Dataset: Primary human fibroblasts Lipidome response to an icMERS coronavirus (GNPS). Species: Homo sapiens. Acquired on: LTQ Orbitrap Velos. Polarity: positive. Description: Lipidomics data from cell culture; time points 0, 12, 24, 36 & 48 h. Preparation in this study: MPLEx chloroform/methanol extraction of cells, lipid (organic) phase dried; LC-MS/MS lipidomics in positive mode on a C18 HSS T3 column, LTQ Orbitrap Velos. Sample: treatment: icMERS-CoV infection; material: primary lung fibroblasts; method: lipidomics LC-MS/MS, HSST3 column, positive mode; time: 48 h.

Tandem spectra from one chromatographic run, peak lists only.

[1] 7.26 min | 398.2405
169.1153/1
195.1179/1
209.1153/1
225.1300/1
255.1771/1
279.2340/1
283.1201/5
284.1363/2
297.1936/1
298.1832/1
300.3138/1
309.1761/1
310.1516/1
321.2570/1
322.2263/1
323.2427/1
325.3838/1
326.1374/2
327.1750/1
328.1921/1
338.3807/1
340.2928/2
342.0196/1
351.3331/2
352.3063/2
353.2323/1
361.2387/1
362.3616/1
363.2484/2
366.3428/2
379.3826/4
380.2283/28
381.2235/11
389.1602/1
389.8454/1
398.2457/100

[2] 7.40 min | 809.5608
321.3173/5
356.1005/4
376.3973/25
401.3471/4
412.1639/9
416.3178/22
428.4507/4
432.3167/5
433.4186/11
434.2719/100
437.1977/6
477.3749/7
534.5857/5
539.2026/4
547.3732/4
560.8177/8
565.5212/8
571.4481/5
621.7351/6
623.5740/19
624.7651/19
639.8404/4
647.5222/5
650.4330/4
688.6802/6
701.3362/7
711.7053/5
714.5100/4
735.6360/5
740.5474/15
746.3977/9
749.6022/6
751.5936/8
771.8915/4
777.5310/14
791.6178/39

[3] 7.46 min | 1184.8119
243.2435/14
588.8831/18
608.5823/27
729.4288/33
757.6305/20
1004.5636/5
1079.9412/12
1097.6947/29
1099.5631/46
1123.7052/24
1124.6490/60
1140.5247/39
1143.4395/32
1152.7902/35
1167.5168/100

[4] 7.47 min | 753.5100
106.9401/4
114.1130/4
178.0786/4
254.1975/4
302.1832/6
340.2743/4
376.2581/66
377.2617/100
378.2639/55
468.8855/4
510.2005/4
697.4323/4

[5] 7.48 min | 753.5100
376.2687/58
377.2644/100
378.2401/61
378.9518/4
735.4076/1

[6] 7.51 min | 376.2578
209.1283/9
275.2686/3
292.3174/6
293.2019/100
302.1818/44
358.2824/67
359.2922/3

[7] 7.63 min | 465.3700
140.1127/2
198.1215/2
249.1416/2
263.2051/2
277.1502/2
311.0988/4
320.3531/2
325.3745/2
336.2603/2
349.2092/2
351.3004/3
352.4009/11
353.2721/2
365.2871/4
375.7016/3
376.3152/49
377.2535/59
378.2519/100
379.1864/4
391.3260/5
392.2092/4
393.3758/4
405.2032/7
406.3069/5
407.2152/11
408.2824/2
417.3788/2
419.0106/4
420.3426/2
421.2627/3
423.1568/2
429.3501/3
433.2689/7
437.1880/2
447.0383/30
448.3058/6

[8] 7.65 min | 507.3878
114.1551/1
130.0793/5
132.1069/100
297.2645/1
305.9064/1
376.3188/32
377.3531/3
378.4133/1
389.3321/1
395.4097/5
402.3504/2
417.4237/1
420.3398/2
431.3629/3
443.5237/1
447.2198/8
449.4154/3
456.4418/4
461.5094/2
463.2940/2
471.3091/3
472.4436/1
475.3307/5
477.3598/1
479.2382/1
489.2926/15
490.3112/8
498.4577/1

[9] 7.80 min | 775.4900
398.2622/61
399.2640/100
400.2623/66
401.3795/1
590.6476/1
757.5430/2
758.5236/6

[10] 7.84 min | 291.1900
121.1552/4
123.1003/8
125.1277/4
149.0552/21
151.1987/4
163.1529/11
165.1656/3
169.1274/7
175.1992/5
177.2192/6
179.0520/6
189.1968/6
191.1780/6
195.1890/4
203.1623/6
205.0769/4
207.1424/5
209.1737/34
215.2061/6
217.2051/10
218.1971/5
219.1797/4
221.2499/8
228.1196/6
231.2601/23
233.2030/17
235.1947/8
245.2927/18
247.2243/4
249.1922/8
255.2724/17
259.2267/8
263.2592/12
272.3237/5
273.2524/100
274.2169/36

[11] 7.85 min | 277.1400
123.1210/1
127.0892/2
146.1939/1
149.0462/90
155.1790/1
165.1966/1
175.1505/2
177.0892/2
181.1717/1
189.0850/4
201.2222/2
203.0559/100
203.8473/4
205.0608/42
217.1517/4
219.1341/3
220.1871/3
221.1047/9
223.1175/1
231.1720/6
233.1937/2
235.1964/3
241.1722/3
245.1505/4
247.2017/32
248.2703/1
249.1529/7
258.2444/1
259.1768/43
260.3112/1

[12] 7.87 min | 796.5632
278.3177/17
350.3152/13
361.2636/15
389.3640/11
420.5133/13
421.4109/52
465.3725/23
475.3690/29
490.4876/36
501.1110/23
538.4058/15
589.6072/19
598.4877/15
605.5870/24
606.4695/14
611.7411/15
647.2793/15
676.9084/13
682.4797/14
695.3011/16
700.7142/20
706.7927/18
709.5518/16
736.4941/25
738.0564/14
742.8372/20
743.5325/16
747.8589/26
750.6477/22
753.6642/12
765.3180/19
767.5027/19
769.2489/16
778.4973/100
779.5635/74
781.1633/20

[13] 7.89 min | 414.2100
183.1122/2
195.1059/2
209.2389/2
255.1217/3
256.2408/2
263.1561/2
269.1599/3
270.2059/4
271.2188/3
278.1443/3
281.2711/2
298.1707/3
299.1469/2
313.2122/3
337.2657/2
339.2574/2
340.1617/4
350.2421/2
351.2883/5
353.1916/3
354.2867/5
355.2842/5
356.2619/5
368.2905/6
369.2104/5
372.1284/2
377.7368/2
379.2654/7
381.2499/2
382.3058/6
386.2233/2
395.2545/8
396.2441/22
397.1965/40
405.6617/2
414.2132/100

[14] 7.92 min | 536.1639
147.0651/3
149.0445/50
151.0723/3
167.0550/14
171.1378/1
221.0836/10
223.0629/10
225.0423/3
239.0941/6
277.1761/2
281.0504/60
297.0822/1
299.0609/100
326.9644/5
341.0168/8
344.9754/21
353.2283/3
355.0690/2
359.0276/16
415.0353/45
503.1046/3

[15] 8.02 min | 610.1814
149.0445/16
167.0551/4
221.0839/25
225.0424/3
239.0943/16
263.1613/1
266.9978/4
268.9775/1
281.0505/13
285.0089/27
299.0610/21
344.9754/5
355.0692/100
359.0281/2
373.0801/2
400.9837/11
415.0356/10
418.9941/8
489.0551/3

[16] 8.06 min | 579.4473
143.0797/5
144.0641/100
203.2566/18
204.1116/64
239.0977/1
277.2207/1
309.1897/9
315.2359/2
373.2471/1
376.3439/1
502.3178/3
503.4352/1
519.3531/93
520.5003/2
521.3350/2
533.3740/2
543.2493/2
547.3610/17
548.4669/2
561.2888/9
562.3271/6
563.2934/1
567.7555/1
570.1005/1
579.4489/4

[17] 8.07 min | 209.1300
57.0333/50
97.0499/1
107.0298/2
108.1075/4
111.0830/4
113.0912/4
121.0976/7
123.1639/4
125.0374/19
126.0217/83
127.0910/2
133.1200/2
135.0982/20
137.0582/5
139.0956/10
149.0279/16
151.0886/13
153.0778/28
163.1172/14
165.2025/4
167.0547/17
167.9678/1
173.1477/6
177.0589/1
181.2202/9
182.1066/1
191.1224/100
191.9828/12
193.0253/3

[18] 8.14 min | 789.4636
308.7554/1
313.2288/1
354.2886/1
414.2246/100
415.1885/2
490.3786/1
603.7021/7
604.6285/95
606.8468/1
659.3481/1
684.5071/2
691.6239/2
725.5181/1
728.8452/2
754.0693/3
757.4630/2
771.1134/2
772.4254/54
774.0498/1
780.0620/1

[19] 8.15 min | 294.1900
125.9956/2
127.1615/1
192.1107/2
193.0491/2
209.1017/70
210.1029/100
211.0494/21
219.1321/9
220.2556/3
236.2836/1
275.1923/28
276.2297/23
276.9629/2

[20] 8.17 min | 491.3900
116.1078/96
171.1042/5
185.2333/2
263.1369/2
285.1911/1
287.2307/2
297.0917/1
317.2846/2
376.2847/100
377.3277/4
387.4323/2
389.3766/1
390.2867/1
391.3630/2
393.2985/1
403.3382/4
407.2247/3
417.2400/3
419.1784/1
428.4272/1
429.4656/2
431.2306/10
432.3623/2
433.3802/12
435.2610/3
447.1428/2
455.3913/2
456.3834/3
459.4205/8
473.2981/20
474.2740/11
475.1370/2
476.1604/1
479.7275/2
482.8009/22
483.5090/5

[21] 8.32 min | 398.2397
171.1533/3
184.2005/3
226.1367/4
235.2828/3
264.2841/2
271.2027/3
274.2772/2
293.2955/2
295.1709/2
297.2781/3
309.2705/3
323.3861/8
326.3455/9
335.2526/4
337.3137/4
338.3405/8
339.6720/3
340.3988/5
352.2890/2
353.3260/3
363.2451/12
366.3779/9
367.9590/2
370.3189/3
379.3727/14
380.2715/100
381.2524/60

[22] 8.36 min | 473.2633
102.0912/100
103.0945/28
105.0699/4
119.0852/2
123.1165/19
124.1197/10
128.1067/4
129.1094/1
140.1432/1
184.1686/6
185.1726/3
195.0999/1
221.1502/2
225.1439/1
233.1491/2
303.1998/3
341.2264/1
348.9438/1
365.0269/1
370.2123/2
372.2222/2
376.2550/2
425.3076/5

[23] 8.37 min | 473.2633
102.1351/72
103.1368/26
123.0524/15
184.1764/26
185.1444/22
221.2055/10
253.1031/29
265.1841/28
283.1961/15
302.2368/11
303.3398/31
332.3128/11
334.2538/11
341.3047/12
353.2470/13
370.2760/23
371.3050/18
372.3347/19
385.0925/17
387.2978/13
397.2454/12
399.4002/16
411.3795/19
413.2680/29
414.3100/20
415.2796/32
425.3717/100
426.3380/29
427.3410/15
428.2417/15
437.2664/15
438.4421/15
441.3578/45
454.3067/36
455.3424/95
456.3427/49

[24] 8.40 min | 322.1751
123.1488/4
124.0776/3
156.0356/4
159.1927/3
165.1419/6
181.2113/3
191.1633/4
194.1453/3
196.2126/3
201.2091/3
219.2355/3
220.2096/4
223.1682/3
234.1747/3
236.2736/3
238.1787/14
244.2628/3
248.1943/13
249.2680/7
250.3066/35
251.1023/3
252.1241/3
258.2531/4
263.2920/9
265.2820/3
266.2234/41
278.2211/3
286.2117/11
287.2447/4
290.2968/94
292.2307/4
293.1395/3
303.3208/43
304.2941/100
305.2270/28
313.0792/3

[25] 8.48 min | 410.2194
138.1541/8
156.1114/20
225.1554/7
254.2708/15
255.1692/9
280.2319/9
281.2210/7
297.1984/9
298.2210/9
307.2930/7
308.2635/31
309.1585/85
310.1215/10
319.2723/11
320.2881/6
321.3070/8
326.2096/12
327.2491/25
334.1838/7
335.2961/10
336.1842/25
337.2374/7
349.2969/8
350.3850/10
351.2924/6
352.2758/11
364.2730/6
365.3915/7
374.3661/8
375.4213/12
376.4017/10
377.3253/13
378.1964/11
391.3275/50
392.2807/100
393.2438/44

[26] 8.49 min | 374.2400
125.1449/4
155.1332/4
160.0411/12
169.2005/7
179.1353/4
187.0792/4
199.1609/4
253.2670/8
255.1057/6
256.2168/7
272.2210/5
277.2499/4
284.2537/4
288.2619/16
290.2288/30
297.2568/5
298.2077/4
299.2918/5
300.2887/4
310.9279/6
313.2046/5
314.3012/8
316.2718/15
317.2403/16
318.1559/49
321.2441/6
328.3441/11
329.3844/7
338.2201/4
339.2412/15
342.3706/5
345.3956/5
346.3867/5
355.3079/54
356.2943/99
357.2030/100

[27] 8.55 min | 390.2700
157.1498/3
169.0544/3
209.1725/6
271.2531/4
292.2551/8
293.1773/17
302.2887/8
304.3350/3
306.2183/21
307.2481/33
308.3020/10
313.0124/5
316.2464/15
318.3602/6
320.2477/3
327.2755/5
329.3088/3
330.2150/7
331.2329/3
332.4005/6
333.2731/5
334.2286/6
335.1714/3
344.3382/3
345.3027/4
346.4175/4
348.2888/5
355.2961/8
358.3379/8
360.3240/5
362.4434/4
371.2788/11
372.2932/100
373.2528/41
374.3792/4
375.3214/3

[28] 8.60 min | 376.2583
209.1948/12
292.2975/6
293.1801/100
294.0248/3
302.1699/58
358.2898/99
359.2061/5

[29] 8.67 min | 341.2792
132.0985/22
209.1255/1
210.1988/15
267.2748/1
269.2780/27
281.2338/2
283.2974/13
291.2924/22
295.2297/1
309.2933/100
309.9659/5
323.2764/9
324.3016/1

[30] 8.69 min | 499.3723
116.1047/46
123.0817/18
142.0775/5
184.1970/15
198.1846/15
210.1960/17
227.2437/18
251.2782/5
253.2562/6
267.3054/33
272.2047/15
295.2182/5
302.2398/92
309.3375/11
316.2956/31
323.2840/6
367.3231/11
369.2283/6
379.3459/4
399.4412/6
411.3720/7
412.2696/21
423.4653/8
424.3707/33
425.3160/12
438.3722/7
439.3209/11
440.3549/6
441.3434/27
463.4513/6
464.3812/7
467.3824/16
480.4420/6
481.4147/45
482.4119/22
499.3682/100

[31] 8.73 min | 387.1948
101.0596/2
105.0697/32
175.0150/13
227.0462/1
231.0774/8
275.0671/10
331.1294/100
387.1917/11

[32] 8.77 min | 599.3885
159.0453/4
166.1664/3
184.1607/8
202.1367/2
216.0854/71
242.1985/3
284.2954/1
298.2139/64
299.1313/1
302.2158/37
316.2726/1
380.3406/1
385.2979/56
386.2090/1
406.4205/1
411.3965/2
416.2568/52
417.2730/1
424.3199/7
467.4162/100
468.2755/3
469.2508/2
483.5045/1
522.4798/2
525.4322/1
538.4749/8
539.3076/2
541.4542/3
563.5044/1
567.3431/4
581.3799/8
582.3289/2

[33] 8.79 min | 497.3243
213.0565/4
240.2903/6
249.1398/5
279.3447/4
281.2359/5
283.2095/5
309.3585/6
311.2467/6
323.1925/9
325.2911/7
327.3374/4
353.2647/5
361.2943/7
365.3321/6
367.3116/7
377.2808/7
379.3341/16
381.3858/7
395.3411/6
397.2675/6
409.4649/12
410.2842/100
421.4560/9
423.3281/19
433.4273/5
437.2716/32
438.3141/9
439.3069/28
450.3193/5
461.4669/18
462.4208/10
465.4047/19
467.3440/6
478.5481/17
479.3448/60
480.3781/26

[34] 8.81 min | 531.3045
156.1829/13
184.1438/10
227.2783/11
285.2265/11
297.2553/11
316.3417/12
355.3572/9
369.3177/9
376.4151/69
387.2672/42
391.3011/48
392.3116/12
397.0980/10
399.2998/12
401.3096/18
402.2324/10
411.4027/10
415.3591/14
417.4985/9
418.3997/12
419.3011/22
429.2314/10
443.3144/14
454.3174/9
457.4010/24
459.3795/11
467.4186/14
471.2899/39
473.4324/47
475.3027/9
485.4557/11
495.3062/16
496.2710/21
499.3897/46
513.4750/100
514.4526/45

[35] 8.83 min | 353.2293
123.0835/6
137.0795/3
151.0942/5
169.0797/3
171.0686/21
181.1966/4
183.1520/4
187.1580/3
195.1926/6
197.1356/3
221.1750/3
223.1820/3
225.2216/3
231.2036/3
235.2469/4
237.2429/7
251.1685/5
265.2290/8
269.1330/6
277.1982/8
279.2177/6
283.2101/3
289.2144/5
291.2252/3
293.2185/15
295.1899/9
297.2730/3
307.2568/23
309.3276/5
311.2715/3
317.2608/21
321.2397/24
325.2099/3
334.3647/3
335.2812/100
336.2040/9

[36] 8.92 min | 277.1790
93.0698/16
95.0854/6
107.0490/2
109.1010/77
111.0802/2
113.0959/3
119.0854/1
121.0282/5
123.0803/2
127.1113/3
135.0801/15
137.0958/23
149.0220/3
149.0593/100
149.0961/2
155.1062/8
161.0957/3
165.0907/3
175.1113/2
177.0907/2
188.1191/2
189.1269/15
191.1062/2
201.1269/5
203.1061/2
203.1430/2
215.1426/20
217.1582/37
219.1373/2
221.1166/11
241.1581/3
245.1164/3
259.1322/2
259.1685/26
259.2054/2
277.1768/72

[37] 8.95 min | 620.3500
101.0596/7
111.0439/24
112.0472/8
129.0543/35
130.0577/11
131.0584/3
147.0649/6
148.0682/2
183.1011/28
184.1044/17
185.1065/6
201.1117/100
202.1150/61
203.1167/30
255.1585/12
256.1619/10
257.1642/7
311.1479/4
312.1513/5
313.1538/5
329.1586/13
330.1621/16
331.1643/16
383.2058/3
384.2089/6
385.2111/8
401.2161/16
402.2192/28
403.2219/42
457.2689/2
512.2571/2
513.2589/7
530.2669/2
531.2695/8
585.3163/3
603.3264/24

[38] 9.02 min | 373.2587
153.1111/2
187.1365/2
197.1588/2
225.1888/2
227.1700/4
241.1036/3
251.2657/2
255.1132/8
257.1561/2
259.2610/2
261.2495/3
271.2211/4
284.0758/2
289.3174/3
297.2027/2
299.1983/9
310.2905/3
311.2472/3
313.2738/8
314.3743/3
315.2538/5
316.2900/5
317.1208/100
317.9691/5
327.2722/7
328.1763/4
329.1301/5
331.1492/3
337.2139/5
338.3203/3
341.1959/7
343.2726/2
345.3340/3
355.2886/96
356.1898/83
357.1800/5

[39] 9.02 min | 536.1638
147.0652/3
149.0445/50
167.0550/15
221.0838/11
223.0629/10
225.0422/4
239.0944/6
281.0504/63
283.0292/2
297.0823/1
299.0609/100
326.9641/5
341.0166/8
344.9756/21
355.0688/3
359.0275/16
415.0354/47
503.1061/3

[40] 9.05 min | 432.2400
98.9840/9
99.0436/1
101.0594/2
105.0697/18
111.0437/3
121.0647/6
123.0813/1
129.0546/3
133.0856/3
147.0646/1
169.0849/1
175.0150/4
184.1320/1
229.1419/1
231.0770/4
275.0670/4
331.1295/100
348.2261/2
362.0202/1
387.1919/34
414.2687/1
415.2317/5
